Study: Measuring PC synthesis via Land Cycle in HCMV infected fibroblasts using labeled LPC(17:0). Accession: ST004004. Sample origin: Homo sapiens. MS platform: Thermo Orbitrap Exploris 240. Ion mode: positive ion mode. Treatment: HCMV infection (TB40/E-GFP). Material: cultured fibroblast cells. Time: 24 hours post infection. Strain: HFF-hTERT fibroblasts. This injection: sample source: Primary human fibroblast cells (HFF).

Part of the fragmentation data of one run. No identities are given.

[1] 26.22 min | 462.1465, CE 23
strong (>30%): 202.0778
medium (5-30%): 58.0307 100.0128 109.1055 140.1577 228.8116 448.6783

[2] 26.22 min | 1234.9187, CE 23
strong (>30%): 202.0780
medium (5-30%): 264.8893 537.9479 601.0876 607.4374 735.7891 969.3879 993.9355

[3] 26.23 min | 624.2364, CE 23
strong (>30%): 202.0777
medium (5-30%): 77.0372 94.9004 102.8977 163.1526 187.0099 192.0768 268.9940 355.2993 355.3304 432.2587 605.6154

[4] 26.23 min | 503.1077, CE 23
strong (>30%): 149.0453 202.0780 299.0616 415.0359
medium (5-30%): 57.0574 78.0416 239.0947 281.0521

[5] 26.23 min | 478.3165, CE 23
strong (>30%): 202.0780
medium (5-30%): 64.9386 66.9190 107.9242 195.9540 446.2679 473.4064

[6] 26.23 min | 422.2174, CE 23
strong (>30%): 202.0775
medium (5-30%): 62.1515 63.2483 81.4671 88.1083 99.4966 102.6423 103.5265 117.5380 117.5441 150.8894

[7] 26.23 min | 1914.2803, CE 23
strong (>30%): 202.0781
medium (5-30%): 167.1199 204.8353 515.5829 660.1420 888.9343 1137.8793 1477.0194 1881.4772

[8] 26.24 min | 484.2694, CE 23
strong (>30%): 202.0782 484.2745
medium (5-30%): 53.2677 57.6275 60.7003 128.4440 158.7176 264.5515 276.9166

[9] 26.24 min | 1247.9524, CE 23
strong (>30%): 202.0774
medium (5-30%): 203.0859 683.2203 1092.9213 1120.0693

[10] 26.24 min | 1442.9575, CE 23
strong (>30%): 202.0778 1343.8462
medium (5-30%): 149.9597 202.9005 203.0812 212.7630 359.7919 1061.3779

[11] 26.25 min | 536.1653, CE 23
strong (>30%): 202.0780 281.0516 299.0616 415.0374
medium (5-30%): 94.0816 271.2428 322.8367 428.9605 503.1057 533.3024

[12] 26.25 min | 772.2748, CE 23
strong (>30%): 202.0775
medium (5-30%): 107.0750 151.9604 180.9666 302.2552 393.6694 621.7342

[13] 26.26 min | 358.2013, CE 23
strong (>30%): 202.0778
medium (5-30%): 88.0637 96.0540 136.0416 148.0459 280.9924 290.7583

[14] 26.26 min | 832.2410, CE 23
strong (>30%): 202.0777 355.0698
medium (5-30%): 221.0843 239.0952 281.0511 295.1044 299.0616 306.0425 332.0725 359.0280 415.0384 429.0899 503.1084 824.1633

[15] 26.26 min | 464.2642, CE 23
strong (>30%): 202.0776
medium (5-30%): 50.0234 90.9040 104.0452 170.0581 233.8659 243.9640 448.8326

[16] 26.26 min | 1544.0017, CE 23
strong (>30%): 202.0779 1303.6694 1330.4242
medium (5-30%): 153.9341 188.1756 246.8190 338.3625 434.2524

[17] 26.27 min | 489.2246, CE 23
strong (>30%): 489.2248
medium (5-30%): 72.0102 118.1024 125.9334 202.0780 418.9940

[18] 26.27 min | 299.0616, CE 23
strong (>30%): 202.0779 299.0617
medium (5-30%): 70.0437 88.8726 92.8659 103.0011 146.9449 165.1072 182.1022 188.1026 244.1912 289.0277

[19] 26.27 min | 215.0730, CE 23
strong (>30%): 186.9225 202.0779 204.9333 215.0735
medium (5-30%): 164.8777

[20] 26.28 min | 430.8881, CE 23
strong (>30%): 202.0776 203.0835 360.0273 361.0266
medium (5-30%): 145.0627 151.8225 155.1597 216.2183 245.0847 345.7222

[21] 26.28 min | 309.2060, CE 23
strong (>30%): 202.0775
medium (5-30%): 78.4087 87.1965 87.3904 190.4339

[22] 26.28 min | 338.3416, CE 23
strong (>30%): 202.0776 338.3422
medium (5-30%): 137.0304 203.0816 241.7968 309.8579

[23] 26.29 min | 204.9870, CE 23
strong (>30%): 202.0775 204.9868
medium (5-30%): 88.0166 88.9780 191.0061

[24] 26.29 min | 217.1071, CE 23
strong (>30%): 202.0781 217.1064
medium (5-30%): 53.9958 100.1288 155.0705 158.9336

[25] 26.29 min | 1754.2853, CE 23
strong (>30%): 202.0780
medium (5-30%): 172.2479 176.1205 180.6362 182.7902 201.3859 253.4830 366.8420 451.4059 964.7158 966.8937 1477.5403

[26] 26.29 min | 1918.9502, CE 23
strong (>30%): 178.7823 202.0777 958.0031 1612.4857
medium (5-30%): 171.7586 184.3652 184.8409 186.2902 189.5270 198.1715 203.2325 255.6240 392.5649

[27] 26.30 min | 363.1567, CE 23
strong (>30%): 202.0779 363.1561
medium (5-30%): 51.9103 74.1071 111.8607 233.0557

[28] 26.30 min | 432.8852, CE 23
strong (>30%): 202.0779
medium (5-30%): 204.9581 246.1738 284.8644

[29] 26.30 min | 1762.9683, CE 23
strong (>30%): 202.0780
medium (5-30%): 241.5262 255.7832 296.5647 327.6352 387.6572 410.1044 487.3045 581.1763 1090.5366

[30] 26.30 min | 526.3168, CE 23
strong (>30%): 202.0783
medium (5-30%): 63.0665 208.1446 237.0747 474.5735
